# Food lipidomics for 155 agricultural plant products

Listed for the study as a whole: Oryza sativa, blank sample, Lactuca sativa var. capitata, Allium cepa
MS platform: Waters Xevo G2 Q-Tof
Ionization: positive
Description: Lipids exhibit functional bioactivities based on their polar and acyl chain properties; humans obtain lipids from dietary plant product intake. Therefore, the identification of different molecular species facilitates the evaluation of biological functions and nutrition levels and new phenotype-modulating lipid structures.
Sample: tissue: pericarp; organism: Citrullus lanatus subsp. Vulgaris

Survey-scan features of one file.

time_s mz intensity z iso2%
14 381.079 4.7e3 - -
14 749.204 1.5e3 - -
16 441.115 9.6e4 1 12
16 425.142 2.8e4 - -
16 455.131 2.5e4 1 14
16 203.054 1.8e4 1 -
16 219.028 1.6e4 - -
16 420.187 1.4e4 - -
16 439.158 6.5e3 1 -
16 180.089 5.4e3 - -
16 434.203 4.9e3 - -
16 127.041 3.7e3 - -
16 145.051 3.5e3 - -
16 728.274 2.8e3 - -
16 166.087 2.7e3 - -
16 275.075 2.5e3 - -
16 107.051 2.3e3 - -
16 205.100 1.6e3 - -
18 159.078 4.8e3 - -
18 176.104 2.6e3 - -
18 189.042 1.8e3 - -
20 247.133 2.1e3 - -
34 249.206 1.4e3 - -
38 268.192 2.3e3 - -
38 225.197 7.6e3 - -
47 227.064 2.6e3 - -
48 269.200 4.1e3 - -
48 268.191 1.1e4 - -
49 267.186 3.2e4 - -
51 407.976 6.8e3 - -
55 227.163 2.1e3 - -
55 227.165 2.2e3 - -
59 294.207 2.1e3 - -
64 221.119 1.9e3 1 4
73 220.115 1.5e3 - -
78 149.024 2.1e4 1 2
78 205.087 6.2e3 1 -
78 265.145 3.9e3 1 5
78 167.036 1.6e3 1 -
79 279.160 1.1e4 1 -
